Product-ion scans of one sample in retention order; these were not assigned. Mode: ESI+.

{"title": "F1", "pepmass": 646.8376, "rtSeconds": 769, "mz_array": [250.126, 251.129, 268.136, 278.121, 368.203, 386.214, 410.214, 428.225, 438.208, 456.219, 474.229, 574.333, 592.344, 593.348, 610.355, 611.358, 628.365, 629.367], "intensity_array": [10000, 1567, 902, 1516, 1058, 1226, 668, 851, 699, 1002, 1754, 792, 2610, 1101, 3618, 1687, 2369, 1050]}

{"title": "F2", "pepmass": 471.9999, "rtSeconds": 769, "mz_array": [173.098, 185.096, 199.149, 210.141, 215.143, 243.230, 250.126, 299.258, 300.261, 311.233, 368.201, 410.211, 411.219, 414.205, 446.235, 456.220], "intensity_array": [475, 416, 497, 475, 379, 623, 1744, 10000, 2568, 379, 438, 490, 453, 408, 527, 609]}

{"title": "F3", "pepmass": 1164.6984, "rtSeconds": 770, "mz_array": [250.127, 299.258, 474.232, 486.261, 574.335, 592.344, 593.348, 594.347, 610.354, 611.357, 612.358, 628.366, 629.368, 630.368, 631.368], "intensity_array": [908, 372, 599, 358, 434, 1598, 670, 372, 6548, 2937, 701, 10000, 4597, 1354, 332]}

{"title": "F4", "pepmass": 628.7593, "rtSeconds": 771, "mz_array": [250.126, 251.130, 266.120, 268.137, 278.121, 368.203, 386.215, 410.213, 428.226, 456.218, 474.228, 489.290, 574.334, 592.343, 593.348, 610.355, 611.359, 614.346], "intensity_array": [10000, 1949, 774, 764, 1422, 1181, 1643, 819, 914, 864, 2603, 678, 809, 2246, 1332, 2859, 1779, 875]}

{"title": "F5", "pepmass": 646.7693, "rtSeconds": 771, "mz_array": [250.126, 251.129, 266.120, 268.136, 278.120, 368.203, 386.214, 410.213, 428.224, 456.219, 474.230, 574.333, 592.343, 593.348, 610.355, 611.357, 628.365, 629.368], "intensity_array": [10000, 1704, 668, 856, 1251, 835, 1074, 975, 908, 1121, 1860, 720, 2502, 825, 3853, 1490, 2400, 1016]}

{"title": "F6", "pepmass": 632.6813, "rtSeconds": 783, "mz_array": [250.126, 251.130, 278.121, 279.124, 354.189, 424.196, 442.204, 443.207, 457.295, 460.213, 560.320, 578.327, 579.329, 596.339, 597.340, 614.349, 615.349, 628.368], "intensity_array": [10000, 1833, 3774, 855, 1032, 944, 1379, 938, 878, 1439, 1073, 2371, 1079, 1398, 1120, 1727, 984, 938]}

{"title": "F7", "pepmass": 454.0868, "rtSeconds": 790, "mz_array": [282.279, 283.282, 284.286, 299.256], "intensity_array": [10000, 1847, 336, 1140]}

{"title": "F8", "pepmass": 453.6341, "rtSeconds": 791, "mz_array": [225.164, 232.095, 282.278, 283.282, 284.284, 299.257, 300.262, 435.255], "intensity_array": [554, 435, 10000, 1646, 537, 2593, 1799, 614]}

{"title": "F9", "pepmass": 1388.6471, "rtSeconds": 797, "mz_array": [193.158, 315.193, 325.178, 343.189, 361.200, 421.272, 439.283, 440.286, 455.277, 457.292, 458.296, 475.303, 895.572, 896.572, 913.581, 914.582, 931.591, 932.598], "intensity_array": [2695, 1476, 2020, 2333, 1682, 2734, 9302, 4080, 2323, 10000, 3240, 1774, 2932, 2096, 5415, 3052, 3259, 1602]}

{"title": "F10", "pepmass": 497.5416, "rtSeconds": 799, "mz_array": [177.843, 247.057, 325.273, 326.276, 327.277, 365.245, 383.182, 401.192, 402.194], "intensity_array": [306, 437, 10000, 3037, 476, 712, 310, 3149, 1171]}

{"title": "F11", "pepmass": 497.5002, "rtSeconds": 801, "mz_array": [325.273, 326.276, 401.191, 480.308], "intensity_array": [10000, 1488, 840, 583]}

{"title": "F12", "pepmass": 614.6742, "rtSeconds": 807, "mz_array": [250.126, 251.127, 268.137, 269.138, 278.120, 298.273, 320.255, 321.258, 372.198, 396.194, 442.202, 460.214, 461.211, 462.209, 578.328, 596.340, 597.342, 598.339], "intensity_array": [4177, 529, 765, 572, 1036, 718, 10000, 1130, 709, 430, 1555, 1625, 516, 434, 670, 3408, 1285, 627]}

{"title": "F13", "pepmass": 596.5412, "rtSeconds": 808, "mz_array": [250.125, 251.131, 252.127, 266.118, 268.136, 278.121, 281.246, 298.273, 299.277, 300.276, 442.204, 460.213, 461.220, 578.326, 579.327], "intensity_array": [1571, 622, 316, 327, 718, 477, 327, 10000, 2263, 306, 745, 1110, 375, 949, 536]}

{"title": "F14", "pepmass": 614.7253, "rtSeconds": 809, "mz_array": [250.126, 251.129, 252.122, 266.121, 268.136, 269.139, 278.120, 414.209, 442.203, 443.207, 460.214, 461.216, 560.318, 578.328, 579.331, 596.339, 597.342, 598.342], "intensity_array": [10000, 1404, 474, 465, 2255, 484, 2179, 515, 2357, 720, 4189, 1181, 491, 1338, 617, 6426, 2588, 1136]}

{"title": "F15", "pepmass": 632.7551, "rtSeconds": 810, "mz_array": [250.126, 251.129, 266.121, 268.136, 278.121, 296.130, 372.197, 442.204, 443.207, 460.215, 461.217, 578.328, 579.332, 596.340, 597.342, 598.341, 614.351, 615.353], "intensity_array": [10000, 1460, 636, 1947, 1978, 421, 426, 1919, 568, 3638, 1111, 1170, 434, 5186, 1974, 558, 2242, 942]}

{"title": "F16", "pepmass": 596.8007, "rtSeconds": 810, "mz_array": [250.126, 251.130, 252.118, 268.136, 278.119, 354.185, 384.196, 396.200, 414.207, 442.203, 443.204, 460.216, 461.218, 542.300, 560.317, 561.321, 578.329, 579.334], "intensity_array": [8408, 2123, 941, 2049, 3701, 1046, 899, 868, 1035, 3598, 1714, 10000, 2395, 1077, 1579, 973, 5334, 1255]}

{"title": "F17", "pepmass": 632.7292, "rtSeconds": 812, "mz_array": [250.127, 251.129, 266.121, 268.136, 278.121, 296.131, 372.198, 442.204, 443.207, 460.215, 461.218, 578.329, 579.332, 596.340, 597.343, 598.344, 614.350, 615.353], "intensity_array": [10000, 1331, 559, 1942, 1741, 404, 447, 1985, 544, 3345, 992, 1049, 398, 4871, 1855, 446, 2120, 1000]}

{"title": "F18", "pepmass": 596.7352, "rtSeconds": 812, "mz_array": [250.125, 251.129, 266.123, 268.137, 278.122, 370.181, 388.192, 400.195, 414.209, 424.194, 442.204, 443.212, 460.214, 461.215, 542.303, 560.318, 578.328, 579.334], "intensity_array": [10000, 1954, 1409, 2565, 2806, 894, 894, 957, 904, 1009, 3143, 1882, 8893, 2650, 977, 1335, 5435, 2018]}

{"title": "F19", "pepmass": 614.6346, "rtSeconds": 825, "mz_array": [222.094, 250.126, 251.129, 268.136, 278.121, 372.196, 398.213, 408.198, 426.209, 427.213, 444.220, 445.225, 462.229, 463.233, 544.324, 562.331, 596.338, 598.354], "intensity_array": [1465, 10000, 1494, 1025, 1283, 1189, 850, 820, 4856, 1617, 3105, 1588, 2074, 1172, 838, 855, 1986, 1564]}

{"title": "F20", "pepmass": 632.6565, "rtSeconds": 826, "mz_array": [250.125, 251.128, 252.123, 268.136, 278.120, 354.186, 372.197, 442.201, 443.206, 460.213, 461.218, 578.327, 579.330, 596.338, 597.342, 614.349, 615.352, 616.355], "intensity_array": [10000, 1224, 760, 2261, 1995, 635, 687, 1896, 828, 3079, 1068, 2281, 953, 4968, 2339, 4099, 1802, 776]}

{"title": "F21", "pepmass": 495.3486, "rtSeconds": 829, "mz_array": [173.133, 183.116, 187.148, 195.174, 207.104, 213.167, 215.180, 227.178, 237.162, 251.140, 269.153, 287.165, 305.174, 325.273, 326.278, 423.288, 441.299, 459.309], "intensity_array": [997, 1342, 1166, 775, 1013, 782, 820, 767, 989, 798, 1288, 1832, 844, 10000, 2477, 912, 2532, 767]}

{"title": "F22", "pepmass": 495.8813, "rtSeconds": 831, "mz_array": [159.116, 195.174, 207.101, 213.162, 225.111, 227.177, 233.116, 247.058, 287.164, 305.176, 325.273, 326.277, 327.283, 353.306, 367.260, 399.173, 423.286, 441.299], "intensity_array": [608, 798, 806, 652, 718, 725, 601, 696, 1025, 989, 10000, 1926, 696, 623, 908, 608, 908, 1458]}

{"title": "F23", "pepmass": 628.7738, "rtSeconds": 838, "mz_array": [250.126, 251.129, 266.121, 268.137, 278.119, 279.123, 296.131, 386.213, 455.277, 456.219, 457.223, 473.288, 474.228, 475.234, 592.344, 610.354, 611.357, 612.357], "intensity_array": [10000, 1761, 791, 2078, 1107, 497, 540, 729, 593, 1530, 633, 523, 4702, 1508, 1432, 7148, 3040, 997]}

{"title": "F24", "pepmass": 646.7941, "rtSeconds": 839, "mz_array": [250.126, 251.129, 264.141, 266.119, 268.137, 278.120, 386.214, 456.219, 457.223, 474.230, 475.232, 592.344, 593.347, 610.354, 611.358, 612.357, 628.365, 629.368], "intensity_array": [10000, 1458, 1051, 768, 2522, 1547, 1038, 2073, 1038, 5308, 1464, 1757, 830, 8159, 3140, 873, 4309, 1886]}

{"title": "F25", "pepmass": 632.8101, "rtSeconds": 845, "mz_array": [250.126, 251.129, 266.121, 268.136, 278.121, 296.131, 354.188, 372.199, 400.193, 430.203, 442.203, 460.213, 560.318, 578.328, 579.331, 596.339, 597.342, 598.342], "intensity_array": [10000, 1666, 1951, 1015, 2708, 861, 1763, 1953, 1186, 1611, 1265, 1367, 1526, 4585, 2014, 6841, 2418, 1078]}

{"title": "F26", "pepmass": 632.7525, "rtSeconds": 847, "mz_array": [250.126, 251.129, 266.121, 268.136, 278.121, 296.131, 354.188, 372.199, 400.192, 430.203, 442.204, 460.214, 560.318, 578.329, 579.332, 596.340, 597.343, 614.350], "intensity_array": [10000, 1509, 1486, 1131, 2465, 663, 1519, 1768, 880, 1071, 1057, 1703, 1454, 4216, 1584, 6787, 2267, 737]}

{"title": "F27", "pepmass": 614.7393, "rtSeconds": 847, "mz_array": [250.126, 251.128, 266.119, 268.135, 278.121, 354.186, 372.199, 384.195, 430.203, 442.205, 460.213, 560.317, 561.321, 578.328, 579.332, 596.340, 597.343, 598.338], "intensity_array": [7769, 1398, 1633, 1218, 2759, 1770, 2341, 1267, 1460, 1702, 2603, 2727, 1788, 6533, 3044, 10000, 3491, 1448]}

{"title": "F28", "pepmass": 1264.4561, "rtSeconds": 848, "mz_array": [250.126, 578.328, 579.331, 596.340, 597.342, 598.341, 614.350, 615.353, 616.353, 632.359], "intensity_array": [349, 1018, 487, 10000, 3779, 1028, 5669, 2183, 686, 346]}

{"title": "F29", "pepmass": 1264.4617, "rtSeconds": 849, "mz_array": [250.127, 578.329, 579.328, 596.339, 597.342, 598.341, 614.349, 615.353, 616.352, 632.360, 633.362, 634.364, 1128.643, 1134.657], "intensity_array": [332, 922, 499, 10000, 4026, 1249, 7427, 2896, 906, 2350, 793, 321, 356, 309]}

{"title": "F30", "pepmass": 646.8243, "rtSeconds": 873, "mz_array": [250.126, 251.129, 266.121, 268.135, 278.121, 368.203, 384.199, 386.214, 398.213, 414.208, 456.219, 474.229, 574.332, 592.344, 593.346, 610.354, 611.357, 612.359], "intensity_array": [10000, 1699, 2474, 1610, 1327, 1699, 1555, 2520, 1083, 1152, 1118, 1486, 2510, 5073, 2803, 9419, 2837, 1306]}

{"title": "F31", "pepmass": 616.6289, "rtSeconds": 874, "mz_array": [250.126, 251.129, 266.121, 268.136, 278.120, 296.131, 372.198, 426.209, 427.212, 444.219, 445.223, 446.221, 562.332, 580.344, 581.345, 598.355, 599.358, 600.358], "intensity_array": [7773, 1432, 1160, 2651, 1591, 1064, 687, 3362, 887, 10000, 2874, 974, 1115, 2383, 723, 5752, 2180, 625]}

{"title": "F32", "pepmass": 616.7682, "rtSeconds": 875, "mz_array": [250.126, 251.129, 266.121, 268.136, 278.121, 296.130, 372.199, 426.208, 427.212, 444.220, 445.222, 446.221, 562.332, 580.344, 581.348, 598.355, 599.358, 600.357], "intensity_array": [8389, 1337, 1046, 3059, 1519, 803, 726, 4084, 897, 10000, 3145, 781, 952, 2212, 995, 6562, 3052, 795]}

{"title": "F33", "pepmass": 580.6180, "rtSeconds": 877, "mz_array": [250.126, 349.279, 444.220, 562.334], "intensity_array": [10000, 5037, 8030, 7163]}

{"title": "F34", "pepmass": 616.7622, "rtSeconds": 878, "mz_array": [250.126, 251.129, 266.121, 268.136, 278.120, 296.131, 372.198, 426.209, 427.212, 444.220, 445.223, 446.221, 562.334, 580.344, 581.347, 598.355, 599.358, 600.357], "intensity_array": [8213, 1508, 1177, 2544, 1858, 816, 824, 4185, 1066, 10000, 2952, 606, 892, 2416, 903, 6787, 2739, 931]}

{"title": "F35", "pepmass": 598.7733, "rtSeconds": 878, "mz_array": [250.125, 251.129, 252.122, 266.121, 268.136, 278.120, 296.130, 372.197, 408.198, 426.208, 444.219, 445.223, 544.320, 545.321, 562.331, 563.339, 580.343, 581.346], "intensity_array": [8467, 1781, 849, 1626, 2441, 1670, 1349, 1221, 1093, 3313, 10000, 3401, 694, 677, 2103, 771, 4585, 1343]}

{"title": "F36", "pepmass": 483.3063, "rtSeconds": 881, "mz_array": [275.122, 290.144, 313.273, 325.213, 387.214, 388.216, 421.303, 483.307], "intensity_array": [310, 534, 1016, 562, 7583, 2330, 620, 10000]}

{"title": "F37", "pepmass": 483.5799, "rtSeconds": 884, "mz_array": [275.126, 289.142, 313.272, 314.279, 325.216, 363.250, 369.202, 387.213, 388.215, 389.222, 421.305, 423.289], "intensity_array": [371, 316, 2829, 326, 592, 361, 462, 10000, 3296, 431, 522, 341]}

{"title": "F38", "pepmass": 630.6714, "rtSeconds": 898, "mz_array": [250.125, 251.130, 266.120, 267.124, 268.136, 278.122, 386.213, 422.217, 440.225, 458.235, 459.238, 476.247, 576.348, 594.360, 595.361, 612.370, 613.372, 614.372], "intensity_array": [8228, 1625, 1135, 992, 2496, 1647, 923, 1013, 3916, 10000, 2930, 797, 1340, 1842, 1166, 9731, 4971, 1240]}

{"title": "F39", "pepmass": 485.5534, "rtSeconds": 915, "mz_array": [236.072, 251.145, 389.231, 423.321, 425.304, 428.323, 445.328, 463.341, 464.343, 465.342, 467.311], "intensity_array": [1411, 1348, 1116, 4610, 2021, 1348, 1116, 10000, 2759, 2063, 1558]}

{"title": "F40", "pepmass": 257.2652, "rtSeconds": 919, "mz_array": [256.263, 257.266], "intensity_array": [10000, 2966]}

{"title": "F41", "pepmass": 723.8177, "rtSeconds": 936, "mz_array": [205.124, 207.211, 266.246, 267.249, 285.257, 292.263, 302.282, 362.302, 393.238, 550.495, 568.507, 569.508, 586.518, 587.517, 588.530, 648.472, 666.486, 709.526], "intensity_array": [1049, 753, 682, 673, 2654, 1229, 1749, 1479, 745, 1919, 4512, 816, 10000, 2986, 682, 771, 807, 753]}

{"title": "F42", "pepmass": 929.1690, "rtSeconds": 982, "mz_array": [552.328, 568.325, 570.339, 571.343, 586.337, 587.341, 610.336, 660.529, 700.528, 727.537, 814.487, 892.569, 893.573, 910.582, 911.586, 912.590, 913.592, 927.586], "intensity_array": [1614, 1895, 1871, 1257, 2257, 871, 803, 818, 864, 1008, 757, 2008, 1689, 10000, 4932, 2803, 750, 757]}

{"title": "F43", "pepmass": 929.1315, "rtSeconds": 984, "mz_array": [437.267, 552.333, 553.332, 568.325, 570.339, 571.345, 586.337, 587.339, 744.446, 787.495, 814.486, 832.494, 892.571, 893.574, 910.582, 911.585, 912.588, 913.588], "intensity_array": [851, 1177, 639, 1116, 2256, 1459, 1769, 905, 632, 696, 1459, 824, 1635, 1009, 10000, 5474, 1506, 673]}

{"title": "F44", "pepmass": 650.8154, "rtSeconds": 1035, "mz_array": [269.265, 271.263, 285.279, 383.255, 507.477, 509.491, 510.496, 511.495, 512.504, 636.528], "intensity_array": [340, 562, 620, 470, 497, 10000, 4924, 1202, 333, 869]}

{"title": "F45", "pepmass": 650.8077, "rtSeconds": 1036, "mz_array": [268.264, 269.270, 271.263, 279.270, 283.262, 383.252, 409.238, 509.490, 510.494, 511.499, 581.907, 605.488, 606.492, 634.511, 636.534], "intensity_array": [606, 391, 618, 484, 303, 717, 373, 10000, 5273, 682, 350, 327, 408, 408, 536]}

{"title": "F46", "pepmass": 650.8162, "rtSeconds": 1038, "mz_array": [267.269, 268.263, 269.266, 269.287, 271.263, 272.268, 283.263, 383.257, 383.327, 409.240, 509.493, 510.496, 511.501, 622.515, 636.534, 637.535], "intensity_array": [412, 703, 380, 355, 792, 387, 406, 723, 539, 450, 10000, 3613, 710, 330, 336, 532]}

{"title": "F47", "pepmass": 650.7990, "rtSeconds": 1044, "mz_array": [267.268, 268.265, 269.267, 295.117, 341.303, 359.314, 381.298, 382.302, 387.771, 409.268, 426.299, 509.491, 510.496, 511.498, 566.932, 606.451, 636.535, 637.533], "intensity_array": [451, 1886, 571, 631, 563, 473, 563, 421, 451, 563, 421, 10000, 2615, 1067, 767, 436, 511, 646]}

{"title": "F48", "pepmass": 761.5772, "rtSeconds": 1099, "mz_array": [300.269, 318.276, 371.737, 552.516, 570.523, 571.525, 572.523, 584.532, 588.533, 589.537, 590.539, 602.513, 620.521, 660.531, 686.550, 687.551, 693.529, 711.542], "intensity_array": [697, 822, 992, 1412, 8276, 3379, 903, 697, 10000, 3806, 1036, 1663, 1180, 1296, 1385, 920, 768, 965]}

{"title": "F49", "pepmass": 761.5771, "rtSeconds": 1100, "mz_array": [300.269, 318.281, 338.340, 552.513, 553.517, 570.521, 571.528, 586.518, 588.532, 589.539, 590.542, 602.514, 615.417, 620.519, 660.531, 661.530, 686.545, 700.533], "intensity_array": [599, 1636, 1173, 1301, 702, 9150, 3794, 967, 10000, 4119, 1481, 599, 728, 1113, 1541, 728, 1027, 625]}

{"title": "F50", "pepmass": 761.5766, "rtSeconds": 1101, "mz_array": [318.280, 338.343, 552.512, 570.523, 571.527, 572.531, 584.544, 588.532, 589.538, 602.513, 620.525, 650.512, 660.526, 686.547, 701.518, 711.543, 717.551, 761.571], "intensity_array": [914, 781, 1242, 9043, 2218, 1216, 870, 10000, 6636, 674, 1003, 710, 1960, 1171, 701, 1065, 657, 852]}

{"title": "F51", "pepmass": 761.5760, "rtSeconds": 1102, "mz_array": [318.278, 552.511, 570.489, 570.523, 571.525, 572.527, 587.530, 588.532, 589.538, 590.541, 620.523, 621.522, 660.534, 661.538, 686.542, 711.537, 717.552, 761.574], "intensity_array": [1375, 1477, 1622, 7944, 3203, 795, 826, 10000, 4133, 1394, 2004, 878, 1549, 1229, 1292, 1085, 764, 899]}

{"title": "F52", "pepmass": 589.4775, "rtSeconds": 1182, "mz_array": [306.275, 320.294, 573.531, 574.529, 587.464, 587.505, 589.479], "intensity_array": [620, 684, 1188, 768, 2345, 820, 10000]}

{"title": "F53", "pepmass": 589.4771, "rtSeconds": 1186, "mz_array": [320.298, 323.310, 462.368, 505.397, 549.489, 561.535, 573.534, 587.461, 589.478], "intensity_array": [501, 583, 406, 384, 797, 391, 464, 723, 10000]}

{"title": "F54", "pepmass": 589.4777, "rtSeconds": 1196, "mz_array": [304.297, 587.466, 589.478], "intensity_array": [791, 1288, 10000]}

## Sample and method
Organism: Sorangium cellulosum
Mass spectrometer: maXis 4G
Sample: method: SPL-MS2; extract: culture extract; medium: P medium; strain: So ceGT47
Project: Sorangium cellulosum So ce38 and So ceGT47, various media, auto-MS2 and SPL-MS2
